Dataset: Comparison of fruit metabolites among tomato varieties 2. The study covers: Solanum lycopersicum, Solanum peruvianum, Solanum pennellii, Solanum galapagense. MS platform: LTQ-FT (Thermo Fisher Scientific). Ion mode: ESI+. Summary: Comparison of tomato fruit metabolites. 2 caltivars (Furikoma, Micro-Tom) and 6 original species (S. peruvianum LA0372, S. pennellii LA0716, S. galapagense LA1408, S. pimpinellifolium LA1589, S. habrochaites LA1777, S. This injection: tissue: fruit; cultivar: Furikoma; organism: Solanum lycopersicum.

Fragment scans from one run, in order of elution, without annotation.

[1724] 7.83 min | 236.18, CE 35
ProductMz|int
86.09|1.00
87.10|0.58
166.10|0.07

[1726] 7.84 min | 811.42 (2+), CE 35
ProductMz|int
666.23|0.14
680.37|0.65
722.99|0.15
736.81|1.00
737.45|0.32
788.47|0.24
1066.51|0.08
1164.47|0.08
1165.49|0.21
1222.46|0.08

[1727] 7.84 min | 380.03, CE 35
ProductMz|int
311.95|1.00

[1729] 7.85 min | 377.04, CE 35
ProductMz|int
308.01|0.31
309.00|1.00

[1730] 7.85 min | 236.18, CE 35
ProductMz|int
86.11|1.00
87.11|0.57
166.17|0.09

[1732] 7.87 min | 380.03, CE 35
ProductMz|int
311.94|1.00

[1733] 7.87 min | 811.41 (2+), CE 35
ProductMz|int
666.16|0.18
679.85|0.12
680.53|0.59
723.08|0.16
736.83|1.00
737.44|0.35
788.34|0.19
793.70|0.10
1164.68|0.09
1165.54|0.17

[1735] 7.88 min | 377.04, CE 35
ProductMz|int
308.03|0.39
308.98|1.00

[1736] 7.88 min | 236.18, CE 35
ProductMz|int
86.14|1.00
87.13|0.56
166.13|0.09

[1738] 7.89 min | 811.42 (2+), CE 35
ProductMz|int
666.22|0.10
680.20|0.34
680.96|0.14
722.79|0.09
736.92|1.00
788.34|0.13
789.05|0.07
793.81|0.10
1164.53|0.07
1165.56|0.16

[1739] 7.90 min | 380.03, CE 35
ProductMz|int
311.95|1.00

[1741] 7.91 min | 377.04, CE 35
ProductMz|int
307.97|0.32
308.99|1.00

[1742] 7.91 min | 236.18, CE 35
ProductMz|int
86.11|1.00
87.11|0.63
166.18|0.10

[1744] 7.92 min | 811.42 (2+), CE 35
ProductMz|int
666.13|0.12
680.23|0.39
681.00|0.12
722.77|0.12
736.34|0.11
736.96|1.00
788.33|0.10
793.69|0.09
1165.56|0.16
1222.58|0.08

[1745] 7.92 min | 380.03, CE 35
ProductMz|int
311.91|1.00

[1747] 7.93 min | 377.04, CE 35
ProductMz|int
308.03|0.28
309.01|1.00

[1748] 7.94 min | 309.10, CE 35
ProductMz|int
144.98|0.04
162.07|0.21
163.07|0.25
179.04|0.75
180.02|1.00
233.00|0.07
234.02|0.23
245.08|0.05
291.13|0.11
292.18|0.03

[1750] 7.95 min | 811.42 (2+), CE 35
ProductMz|int
666.19|0.10
680.25|0.34
680.98|0.11
722.85|0.11
736.93|1.00
788.50|0.17
794.05|0.07
1066.45|0.07
1164.70|0.09
1165.53|0.15

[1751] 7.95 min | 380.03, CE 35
ProductMz|int
311.97|1.00

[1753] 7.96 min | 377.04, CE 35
ProductMz|int
307.99|0.29
308.98|1.00

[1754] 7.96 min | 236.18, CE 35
ProductMz|int
86.10|1.00
87.12|0.55
166.17|0.10

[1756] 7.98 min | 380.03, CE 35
ProductMz|int
311.97|1.00

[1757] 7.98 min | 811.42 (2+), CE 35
ProductMz|int
666.50|0.10
680.41|0.50
722.98|0.12
736.96|1.00
788.69|0.17
1066.49|0.06
1164.50|0.06
1165.53|0.18
1166.45|0.05
1222.53|0.07

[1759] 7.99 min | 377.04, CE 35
ProductMz|int
308.00|0.32
308.99|1.00

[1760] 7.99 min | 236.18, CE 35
ProductMz|int
86.13|1.00
87.12|0.57
166.12|0.10

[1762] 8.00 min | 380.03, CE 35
ProductMz|int
311.94|1.00

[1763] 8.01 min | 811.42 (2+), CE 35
ProductMz|int
666.28|0.15
680.21|0.48
680.97|0.14
723.01|0.15
736.77|1.00
737.46|0.32
788.53|0.22
1164.49|0.08
1165.50|0.20
1222.53|0.09

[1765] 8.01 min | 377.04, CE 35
ProductMz|int
308.00|0.30
308.96|1.00

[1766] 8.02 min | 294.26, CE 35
ProductMz|int
173.12|0.04
248.56|0.11
249.21|1.00

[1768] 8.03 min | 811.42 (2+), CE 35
ProductMz|int
666.19|0.15
680.22|0.63
680.99|0.21
722.74|0.12
736.78|1.00
737.48|0.35
788.51|0.28
793.69|0.12
1165.47|0.20
1222.49|0.09

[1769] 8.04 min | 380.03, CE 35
ProductMz|int
311.92|1.00

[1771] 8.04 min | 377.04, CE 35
ProductMz|int
308.13|0.41
309.01|1.00

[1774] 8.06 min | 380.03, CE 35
ProductMz|int
311.90|1.00

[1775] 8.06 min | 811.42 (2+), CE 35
ProductMz|int
666.39|0.14
680.24|0.47
680.96|0.13
722.79|0.13
736.92|1.00
788.34|0.13
789.05|0.07
793.56|0.09
1066.44|0.08
1165.51|0.18

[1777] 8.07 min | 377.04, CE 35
ProductMz|int
307.99|0.31
308.97|1.00

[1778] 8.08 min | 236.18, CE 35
ProductMz|int
86.10|1.00
87.21|0.54
166.11|0.07

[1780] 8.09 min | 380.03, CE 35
ProductMz|int
311.92|1.00

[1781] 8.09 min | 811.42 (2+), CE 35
ProductMz|int
666.49|0.12
680.21|0.56
680.95|0.14
723.03|0.15
736.75|1.00
737.48|0.37
788.46|0.25
794.04|0.10
1164.50|0.10
1165.56|0.20

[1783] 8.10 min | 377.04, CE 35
ProductMz|int
308.01|0.29
308.96|1.00

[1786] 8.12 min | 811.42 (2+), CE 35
ProductMz|int
666.40|0.14
680.39|0.60
723.01|0.21
736.84|1.00
737.53|0.24
788.48|0.23
793.73|0.09
1164.65|0.11
1165.51|0.16
1166.52|0.08

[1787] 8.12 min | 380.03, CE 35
ProductMz|int
311.95|1.00

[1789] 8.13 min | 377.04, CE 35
ProductMz|int
307.99|0.31
308.95|1.00

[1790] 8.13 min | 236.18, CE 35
ProductMz|int
86.11|1.00
87.14|0.55
166.11|0.09

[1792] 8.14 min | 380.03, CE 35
ProductMz|int
311.90|1.00

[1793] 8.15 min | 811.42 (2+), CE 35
ProductMz|int
666.40|0.20
679.82|0.09
680.48|0.62
722.84|0.17
736.78|1.00
737.47|0.34
788.44|0.23
793.61|0.16
1165.51|0.25
1222.57|0.11

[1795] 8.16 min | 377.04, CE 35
ProductMz|int
307.96|0.30
308.99|1.00

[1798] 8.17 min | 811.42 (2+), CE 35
ProductMz|int
666.16|0.11
680.41|0.48
722.83|0.10
736.92|1.00
737.94|0.07
788.52|0.19
793.70|0.09
1164.58|0.07
1165.57|0.13
1222.61|0.07

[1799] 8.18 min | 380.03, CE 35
ProductMz|int
311.93|1.00

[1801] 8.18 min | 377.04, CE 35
ProductMz|int
308.12|0.39
309.02|1.00

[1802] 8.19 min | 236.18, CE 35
ProductMz|int
86.11|1.00
87.09|0.60
166.08|0.09

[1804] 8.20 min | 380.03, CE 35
ProductMz|int
311.92|1.00

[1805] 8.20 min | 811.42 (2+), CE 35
ProductMz|int
666.41|0.15
679.79|0.07
680.55|0.48
723.06|0.17
736.90|1.00
788.48|0.19
793.45|0.07
1164.56|0.08
1165.47|0.14
1222.54|0.08

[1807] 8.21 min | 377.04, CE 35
ProductMz|int
307.99|0.30
308.99|1.00

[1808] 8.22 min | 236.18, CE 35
ProductMz|int
86.10|1.00
87.10|0.57
166.09|0.10

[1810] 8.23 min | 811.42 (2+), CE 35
ProductMz|int
666.42|0.16
680.20|0.35
681.01|0.11
722.91|0.13
736.92|1.00
738.00|0.06
788.31|0.11
793.72|0.06
1165.57|0.16
1222.48|0.07

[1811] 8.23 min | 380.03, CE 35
ProductMz|int
311.97|1.00

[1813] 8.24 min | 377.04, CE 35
ProductMz|int
307.94|0.30
308.98|1.00

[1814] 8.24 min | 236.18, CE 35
ProductMz|int
86.10|1.00
87.11|0.60
166.21|0.07

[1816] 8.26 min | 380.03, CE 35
ProductMz|int
311.93|1.00

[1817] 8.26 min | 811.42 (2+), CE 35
ProductMz|int
666.22|0.08
679.95|0.15
680.64|0.29
722.93|0.11
736.99|1.00
788.42|0.14
793.61|0.05
1164.54|0.06
1165.51|0.13
1222.57|0.07

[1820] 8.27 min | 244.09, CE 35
ProductMz|int
112.06|1.00
202.03|0.02

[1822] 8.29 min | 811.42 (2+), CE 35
ProductMz|int
666.23|0.16
680.22|0.52
680.96|0.20
722.79|0.12
728.06|0.10
736.75|1.00
737.47|0.35
788.53|0.24
1164.50|0.10
1165.48|0.19

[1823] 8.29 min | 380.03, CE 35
ProductMz|int
311.94|1.00

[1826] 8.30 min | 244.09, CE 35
ProductMz|int
112.05|1.00
202.05|0.03

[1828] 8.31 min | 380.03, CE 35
ProductMz|int
311.96|1.00

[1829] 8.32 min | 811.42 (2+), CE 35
ProductMz|int
666.26|0.12
680.20|0.39
680.98|0.12
722.79|0.10
736.92|1.00
788.49|0.20
793.94|0.06
1164.48|0.06
1165.53|0.15
1222.51|0.06

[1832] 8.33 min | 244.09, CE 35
ProductMz|int
112.07|1.00

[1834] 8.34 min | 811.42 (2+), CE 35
ProductMz|int
666.22|0.15
680.22|0.51
681.07|0.17
736.78|1.00
737.47|0.37
788.52|0.30
793.61|0.13
1066.43|0.10
1164.51|0.09
1165.52|0.19

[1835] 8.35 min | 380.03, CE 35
ProductMz|int
311.93|1.00

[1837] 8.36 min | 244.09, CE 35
ProductMz|int
112.06|1.00
202.03|0.02

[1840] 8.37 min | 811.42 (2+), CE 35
ProductMz|int
666.38|0.13
680.38|0.50
723.07|0.10
736.97|1.00
788.48|0.17
793.68|0.07
1066.42|0.06
1164.51|0.05
1165.46|0.14
1222.59|0.06

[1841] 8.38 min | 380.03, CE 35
ProductMz|int
311.90|1.00

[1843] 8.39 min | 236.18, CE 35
ProductMz|int
86.09|1.00
87.07|0.58
166.07|0.10

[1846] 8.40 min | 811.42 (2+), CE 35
ProductMz|int
666.22|0.13
680.23|0.51
681.06|0.15
723.12|0.17
736.50|0.26
737.16|1.00
788.49|0.24
793.57|0.11
1164.54|0.10
1165.48|0.17

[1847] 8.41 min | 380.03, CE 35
ProductMz|int
311.94|1.00

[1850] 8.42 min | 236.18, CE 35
ProductMz|int
86.08|1.00
87.16|0.58
166.10|0.07

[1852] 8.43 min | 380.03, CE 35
ProductMz|int
310.74|0.02
311.94|1.00

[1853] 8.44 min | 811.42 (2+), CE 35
ProductMz|int
666.38|0.18
680.24|0.48
681.03|0.16
722.82|0.14
736.76|1.00
737.52|0.32
788.47|0.18
793.74|0.09
1164.52|0.08
1165.51|0.14

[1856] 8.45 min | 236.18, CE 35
ProductMz|int
86.13|1.00
87.12|0.58
166.19|0.07

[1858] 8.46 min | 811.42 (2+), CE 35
ProductMz|int
666.30|0.15
680.21|0.44
680.97|0.15
722.90|0.15
736.76|1.00
737.47|0.32
788.49|0.24
793.47|0.07
1165.51|0.22
1222.58|0.10

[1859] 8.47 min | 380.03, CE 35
ProductMz|int
311.93|1.00

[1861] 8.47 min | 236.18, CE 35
ProductMz|int
86.11|1.00
87.10|0.57
166.21|0.09

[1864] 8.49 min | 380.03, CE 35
ProductMz|int
311.93|1.00

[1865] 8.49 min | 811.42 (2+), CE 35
ProductMz|int
666.23|0.12
680.28|0.47
680.94|0.14
722.77|0.12
736.79|1.00
737.43|0.33
788.53|0.24
794.15|0.09
1165.51|0.19
1222.47|0.07

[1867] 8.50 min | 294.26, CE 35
ProductMz|int
173.09|0.04
249.15|1.00
276.08|0.02

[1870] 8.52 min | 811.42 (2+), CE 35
ProductMz|int
666.31|0.15
680.24|0.48
680.98|0.18
722.94|0.17
736.80|1.00
737.51|0.36
788.48|0.25
794.05|0.11
1164.55|0.10
1165.53|0.20

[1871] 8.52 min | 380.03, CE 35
ProductMz|int
311.96|1.00

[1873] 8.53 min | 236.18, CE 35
ProductMz|int
86.12|1.00
87.14|0.62
166.12|0.08

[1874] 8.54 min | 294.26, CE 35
ProductMz|int
172.95|0.03
249.12|1.00

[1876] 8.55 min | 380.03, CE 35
ProductMz|int
311.94|1.00

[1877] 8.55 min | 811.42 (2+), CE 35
ProductMz|int
666.26|0.14
680.23|0.49
680.99|0.15
722.82|0.13
736.76|1.00
737.48|0.30
788.50|0.22
793.55|0.09
1165.52|0.20
1222.50|0.09

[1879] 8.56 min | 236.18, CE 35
ProductMz|int
86.08|1.00
87.10|0.57
166.21|0.09

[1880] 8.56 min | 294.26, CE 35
ProductMz|int
173.16|0.02
249.04|1.00

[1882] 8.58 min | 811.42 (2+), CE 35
ProductMz|int
666.57|0.15
680.20|0.53
680.99|0.16
722.82|0.14
736.75|1.00
737.47|0.26
788.54|0.24
793.95|0.11
1066.46|0.08
1165.52|0.19

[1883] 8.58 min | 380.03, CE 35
ProductMz|int
311.95|1.00

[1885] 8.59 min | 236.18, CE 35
ProductMz|int
86.08|1.00
87.07|0.55
166.06|0.08

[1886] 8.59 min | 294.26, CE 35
ProductMz|int
173.08|0.02
249.03|1.00

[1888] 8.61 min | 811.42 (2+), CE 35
ProductMz|int
666.56|0.13
680.22|0.47
680.98|0.16
722.85|0.12
736.76|1.00
737.56|0.29
788.54|0.23
793.61|0.09
1164.68|0.09
1165.54|0.20

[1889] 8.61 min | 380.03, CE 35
ProductMz|int
311.94|1.00

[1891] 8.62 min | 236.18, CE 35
ProductMz|int
86.13|1.00
87.13|0.56
166.13|0.09
